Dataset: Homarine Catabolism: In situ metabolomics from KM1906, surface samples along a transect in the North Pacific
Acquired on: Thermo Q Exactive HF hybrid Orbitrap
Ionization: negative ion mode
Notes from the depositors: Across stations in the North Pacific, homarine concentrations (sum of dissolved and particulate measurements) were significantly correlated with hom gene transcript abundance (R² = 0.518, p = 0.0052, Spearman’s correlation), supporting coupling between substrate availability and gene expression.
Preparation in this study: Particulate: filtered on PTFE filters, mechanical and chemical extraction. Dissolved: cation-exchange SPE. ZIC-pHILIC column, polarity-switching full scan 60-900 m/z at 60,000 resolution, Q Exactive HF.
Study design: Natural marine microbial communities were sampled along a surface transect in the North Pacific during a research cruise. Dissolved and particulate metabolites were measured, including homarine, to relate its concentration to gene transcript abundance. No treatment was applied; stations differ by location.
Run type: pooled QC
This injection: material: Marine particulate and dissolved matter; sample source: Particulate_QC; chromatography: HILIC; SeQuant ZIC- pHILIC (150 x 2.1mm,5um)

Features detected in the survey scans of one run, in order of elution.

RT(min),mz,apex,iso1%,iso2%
0.69,227.120,1.0e5,-,-
0.69,101.023,7.4e4,-,-
0.69,157.011,6.3e4,-,-
0.69,123.964,5.7e4,-,-
0.72,155.946,6.1e4,-,-
0.72,224.038,5.7e4,-,-
0.72,414.876,4.3e4,-,-
0.74,474.286,6.0e4,-,-
0.75,128.034,6.0e4,-,-
0.75,253.217,5.3e4,-,-
0.75,257.924,5.2e4,-,-
0.77,118.917,8.9e4,-,-
0.78,201.113,1.0e5,-,-
0.80,265.158,6.3e4,-,-
0.80,215.083,5.5e4,-,-
0.81,312.172,5.0e4,-,-
0.83,99.019,6.2e4,-,-
0.83,92.024,5.5e4,-,-
0.83,107.049,4.7e4,-,-
0.84,134.972,4.4e4,-,-
0.84,123.897,4.3e4,-,-
0.86,122.967,4.7e4,-,-
0.89,326.188,5.9e4,-,-
0.90,249.970,1.9e5,-,-
0.92,227.113,9.6e4,-,-
0.92,560.876,7.2e4,-,-
0.92,74.990,4.5e4,-,-
0.93,170.027,5.8e4,-,-
0.95,107.035,2.7e5,-,-
0.95,61.017,2.4e5,-,-
0.95,109.040,2.2e5,-,-
0.95,91.029,1.8e5,-,-
0.95,212.236,1.6e5,-,-
0.95,68.013,1.4e5,-,-
0.95,65.997,1.3e5,-,-
0.95,474.287,6.0e4,-,-
0.95,82.960,5.8e4,-,-
0.96,283.638,7.6e4,-,-
0.98,297.153,1.1e5,-,-
0.98,136.948,8.9e4,-,-
0.98,188.093,4.3e4,-,-
1.00,208.934,3.7e5,-,-
1.00,253.217,9.5e4,-,-
1.00,135.035,7.8e4,-,-
1.00,61.036,5.9e4,-,-
1.00,61.027,5.1e4,-,-
1.01,227.109,1.2e5,-,-
1.01,93.017,5.1e4,-,-
1.03,78.966,2.2e5,-,-
1.04,61.115,1.3e5,-,-
1.04,87.008,5.8e4,-,-
1.06,109.040,2.4e5,-,-
1.06,61.001,2.3e5,-,-
1.06,82.040,1.7e5,-,-
1.06,105.045,1.0e5,-,-
1.07,107.035,3.4e5,-,-
1.07,117.091,1.7e5,-,-
1.07,92.024,1.4e5,-,-
1.07,265.148,7.9e4,-,-
1.07,95.024,7.9e4,-,-
1.07,134.972,5.8e4,-,-
1.07,172.007,5.6e4,-,-
1.09,152.035,5.3e4,-,-
1.10,96.969,7.0e4,-,-
1.10,312.173,5.8e4,-,-
1.10,224.038,5.8e4,-,-
1.12,101.023,7.0e4,-,-
1.12,61.036,6.0e4,-,-
1.13,227.105,1.3e5,-,-
1.13,88.003,5.6e4,-,-
1.15,61.998,1.4e5,-,-
1.15,212.132,1.2e5,-,-
1.15,155.946,8.7e4,-,-
1.15,238.128,8.2e4,-,-
1.16,100.039,7.4e4,-,-
1.18,91.029,2.3e5,-,-
1.18,82.029,1.7e5,-,-
1.18,123.055,1.1e5,-,-
1.18,156.943,5.1e4,-,-
1.18,76.990,3.8e4,-,-
1.19,74.990,5.3e4,-,-
1.19,128.034,5.2e4,-,-
1.21,74.993,2.6e5,-,-
1.21,212.240,7.5e4,-,-
1.23,232.925,2.2e5,-,-
1.23,292.892,1.2e5,-,-
1.26,339.200,1.5e5,-,-
1.26,227.057,9.3e4,-,-
1.26,80.011,8.8e4,-,-
1.26,112.998,8.5e4,-,-
1.26,152.035,6.9e4,-,-
1.27,310.902,1.9e5,-,-
1.27,65.013,1.1e5,-,-
1.27,288.909,9.1e4,-,-
1.27,474.286,6.8e4,-,-
1.27,265.158,5.5e4,-,-
1.29,95.975,1.3e5,-,-
1.30,227.100,1.1e5,-,-
1.32,248.080,9.2e4,-,-
1.32,164.035,7.7e4,-,-
